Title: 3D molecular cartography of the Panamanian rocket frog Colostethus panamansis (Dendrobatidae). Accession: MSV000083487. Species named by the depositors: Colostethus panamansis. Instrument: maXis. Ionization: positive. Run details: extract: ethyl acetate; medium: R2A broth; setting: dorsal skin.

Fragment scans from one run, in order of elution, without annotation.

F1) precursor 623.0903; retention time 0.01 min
DOMINANT [above 70% of base peak]	623.090, 540.057
MAJOR [30-70%]	478.034
MINOR [10-30%]	558.070, 476.037, 394.007, 456.030, 414.016, 416.011, 541.059, 331.985
TRACE [below 10%]	351.992, 289.971, 458.027, 269.962, 287.975, 333.979, 353.990, 374.001, 329.987, 311.975, 396.003

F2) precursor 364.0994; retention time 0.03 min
DOMINANT [above 70% of base peak]	152.071
MINOR [10-30%]	153.054, 136.078
TRACE [below 10%]	167.070, 128.062, 215.080, 231.870, 185.964, 292.939, 249.895, 322.797, 234.993, 290.037

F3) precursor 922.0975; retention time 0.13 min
DOMINANT [above 70% of base peak]	922.096
MINOR [10-30%]	462.059
TRACE [below 10%]	153.072, 152.072, 482.974, 465.083, 792.094, 580.960, 386.126, 212.112, 155.101, 386.083, 321.952, 695.916, 401.012, 498.825, 464.111, 575.993, 614.405

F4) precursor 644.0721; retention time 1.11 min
DOMINANT [above 70% of base peak]	644.075
MINOR [10-30%]	469.961, 301.103, 468.961
TRACE [below 10%]	415.086, 448.988, 526.953, 430.980, 447.995, 446.993, 470.950, 553.053, 351.006, 440.072, 332.995, 602.075, 237.091, 429.978, 334.996, 625.062, 402.967, 427.929

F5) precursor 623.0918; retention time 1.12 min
DOMINANT [above 70% of base peak]	623.091, 540.058
MINOR [10-30%]	478.035, 394.009, 558.071, 476.040, 456.031, 331.987, 541.055, 416.012
TRACE [below 10%]	458.023, 351.988, 414.014, 559.078, 291.968, 274.958, 269.962, 289.966, 396.010, 287.982, 290.956, 245.964

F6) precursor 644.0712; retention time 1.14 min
DOMINANT [above 70% of base peak]	644.073
MINOR [10-30%]	191.093, 122.937, 323.082, 288.945, 204.970, 237.092, 353.082, 367.053, 318.966, 304.919, 550.900, 325.094, 324.087
TRACE [below 10%]	106.960, 246.062, 220.959, 553.064, 374.944, 108.962, 352.081, 358.964

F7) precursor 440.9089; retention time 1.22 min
DOMINANT [above 70% of base peak]	122.935
MAJOR [30-70%]	191.096, 237.092, 236.928
MINOR [10-30%]	207.067, 223.048, 305.090, 239.049, 124.934, 238.924, 220.957
TRACE [below 10%]	253.074, 307.093, 212.865, 192.095, 190.930, 223.117, 304.925, 208.074, 238.094, 306.082, 177.075

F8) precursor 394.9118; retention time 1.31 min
DOMINANT [above 70% of base peak]	122.937
MINOR [10-30%]	191.095, 257.075, 216.031, 190.932, 242.946, 207.074
TRACE [below 10%]	251.046, 196.890, 219.102, 200.062, 112.118, 150.035, 124.937, 174.957, 212.860, 329.074, 206.105, 220.138, 169.107, 177.079, 298.172

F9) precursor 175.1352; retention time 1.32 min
DOMINANT [above 70% of base peak]	130.108
MAJOR [30-70%]	112.097, 116.082
MINOR [10-30%]	158.105, 175.137, 131.117
TRACE [below 10%]	95.068, 98.066, 114.115, 164.080, 157.122, 136.056, 117.084, 128.092, 97.087, 114.075

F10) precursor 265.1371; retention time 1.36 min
DOMINANT [above 70% of base peak]	122.082
MAJOR [30-70%]	144.060
MINOR [10-30%]	123.084
TRACE [below 10%]	248.139, 168.033, 145.060, 126.049, 110.081, 98.065, 175.134, 114.054

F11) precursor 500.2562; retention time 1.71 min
DOMINANT [above 70% of base peak]	237.110
MAJOR [30-70%]	267.122
MINOR [10-30%]	254.138, 285.135, 303.147, 159.090, 116.082, 193.115, 171.094, 114.065, 249.110
TRACE [below 10%]	238.111, 113.082, 241.140, 284.154, 110.070, 176.120, 302.163, 205.121, 223.126, 242.131, 239.113

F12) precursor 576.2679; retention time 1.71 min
DOMINANT [above 70% of base peak]	234.119
MAJOR [30-70%]	216.106
MINOR [10-30%]	188.110, 396.190
TRACE [below 10%]	235.125, 127.050, 217.109, 145.062, 168.079, 102.063

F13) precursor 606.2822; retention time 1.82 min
DOMINANT [above 70% of base peak]	264.132, 246.120
MINOR [10-30%]	186.095, 228.109, 198.096, 265.136, 145.062, 426.197, 247.125, 120.076, 216.107, 218.123, 152.084, 427.207
TRACE [below 10%]	144.079, 170.092, 184.076, 213.103, 169.085, 116.082, 343.247, 289.113

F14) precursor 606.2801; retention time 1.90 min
DOMINANT [above 70% of base peak]	264.132
MAJOR [30-70%]	246.120, 186.093, 144.078
MINOR [10-30%]	127.052
TRACE [below 10%]	427.202, 170.097, 276.018, 228.102, 426.207, 265.128, 510.170, 432.109, 588.278, 198.095, 216.108, 288.144, 408.180, 184.074, 300.152, 145.074, 97.037

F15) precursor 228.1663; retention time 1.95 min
DOMINANT [above 70% of base peak]	169.114, 141.116
MAJOR [30-70%]	141.078, 98.069
MINOR [10-30%]	228.166, 212.972, 166.958, 142.082
TRACE [below 10%]	99.066, 142.119, 128.067, 140.088, 189.947, 208.126, 169.079, 127.059, 123.104, 110.084, 112.097, 120.035, 181.984, 203.951

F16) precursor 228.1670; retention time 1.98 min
DOMINANT [above 70% of base peak]	169.111, 141.114
MAJOR [30-70%]	141.079
MINOR [10-30%]	99.064, 170.117, 228.165, 98.067, 211.139, 142.118, 186.140, 184.977
TRACE [below 10%]	211.091, 212.969, 147.072, 111.083, 139.051, 171.117, 96.083, 158.108, 110.079, 210.130, 124.088

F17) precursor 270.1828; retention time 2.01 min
DOMINANT [above 70% of base peak]	211.127
MAJOR [30-70%]	210.143, 270.181, 183.129
MINOR [10-30%]	165.118, 212.129, 98.068, 120.091, 236.125
TRACE [below 10%]	253.151, 141.077, 112.097, 147.122, 123.065, 115.106, 184.131, 142.079

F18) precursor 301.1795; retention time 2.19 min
DOMINANT [above 70% of base peak]	127.098
MAJOR [30-70%]	155.095
MINOR [10-30%]	244.150, 141.114, 169.110, 104.063, 133.041, 226.136
TRACE [below 10%]	128.103, 129.112, 110.078, 128.080, 241.071, 143.112, 265.171, 135.041, 157.111, 138.103, 184.963, 278.135, 143.989, 147.100

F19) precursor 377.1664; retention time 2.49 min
DOMINANT [above 70% of base peak]	217.101
MAJOR [30-70%]	182.061, 102.061, 178.066, 133.075
MINOR [10-30%]	227.083, 154.067, 245.102, 116.044, 199.090, 172.079, 209.071, 134.075, 244.116, 130.059, 218.107, 211.094, 125.061
TRACE [below 10%]	293.925, 234.109, 200.080, 181.075

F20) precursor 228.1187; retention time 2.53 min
DOMINANT [above 70% of base peak]	141.078
MAJOR [30-70%]	211.090
MINOR [10-30%]	142.082, 169.078, 212.097
TRACE [below 10%]	122.094, 175.141, 109.057, 141.108, 172.956, 184.982, 130.099, 152.091, 129.005, 139.107, 140.081, 138.067, 181.136, 222.979, 123.113, 113.045, 153.106

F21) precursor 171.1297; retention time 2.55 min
DOMINANT [above 70% of base peak]	134.072
MINOR [10-30%]	152.085, 96.090
TRACE [below 10%]	124.088, 137.017, 124.069, 167.099, 125.083, 169.090, 132.846, 123.078, 135.076, 136.067

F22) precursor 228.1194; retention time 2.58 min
DOMINANT [above 70% of base peak]	141.078
MAJOR [30-70%]	211.092
MINOR [10-30%]	169.077
TRACE [below 10%]	195.092, 141.969, 142.082, 102.071, 115.098, 114.045, 176.103, 154.072, 110.032, 140.044, 212.089, 140.002

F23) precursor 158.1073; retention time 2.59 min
DOMINANT [above 70% of base peak]	112.096
MINOR [10-30%]	158.108, 95.070
TRACE [below 10%]	141.087, 113.041, 116.081

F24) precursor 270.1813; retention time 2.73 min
DOMINANT [above 70% of base peak]	211.127
MINOR [10-30%]	270.182, 212.129, 165.116, 141.079
TRACE [below 10%]	183.130, 110.080, 210.140

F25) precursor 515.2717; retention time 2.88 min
DOMINANT [above 70% of base peak]	515.271
MAJOR [30-70%]	155.060
MINOR [10-30%]	205.102, 311.188, 267.165, 129.112, 140.093, 386.219, 344.184, 351.178, 303.158, 269.156, 352.175
TRACE [below 10%]	497.293, 172.088, 112.098, 305.081, 324.187, 155.103, 209.070, 169.123, 191.053

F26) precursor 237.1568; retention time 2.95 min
DOMINANT [above 70% of base peak]	110.083
MINOR [10-30%]	237.157, 183.036, 164.131, 121.054, 235.141, 166.080
TRACE [below 10%]	210.163, 168.019, 176.136, 131.065, 166.058, 111.089, 160.094, 104.981, 220.130, 192.975, 166.125, 120.022, 100.998, 159.112, 136.084

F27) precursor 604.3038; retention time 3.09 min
DOMINANT [above 70% of base peak]	262.155
MAJOR [30-70%]	244.142, 216.148
MINOR [10-30%]	130.098, 424.225, 263.164, 280.163, 227.090, 425.219, 215.151
TRACE [below 10%]	234.155, 196.118, 409.065, 142.061, 115.048, 217.148, 425.341, 110.081, 245.141, 270.944, 142.951, 243.155

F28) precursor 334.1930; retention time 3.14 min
DOMINANT [above 70% of base peak]	159.128
MAJOR [30-70%]	130.063
MINOR [10-30%]	102.063, 187.086, 148.072, 114.100, 132.115
TRACE [below 10%]	163.084, 150.069, 145.078, 209.110, 99.065, 149.074, 219.115, 98.106, 213.172, 141.083, 174.101, 187.129, 152.094, 136.932, 156.107

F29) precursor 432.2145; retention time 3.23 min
DOMINANT [above 70% of base peak]	189.103
MINOR [10-30%]	319.184, 173.070
TRACE [below 10%]	224.103, 301.173, 145.074, 199.090, 170.062, 258.137, 102.064, 190.111, 152.092, 346.204, 337.193, 128.048, 96.096, 224.028, 247.142, 143.091, 301.146, 323.730, 140.118

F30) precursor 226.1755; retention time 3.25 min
DOMINANT [above 70% of base peak]	209.148, 125.082
MINOR [10-30%]	154.089, 181.148, 153.081, 210.154, 226.175, 112.088, 126.086
TRACE [below 10%]	98.072, 126.105, 179.083, 108.091, 123.089, 136.051, 110.080, 96.089, 182.154, 99.067, 180.950, 101.116
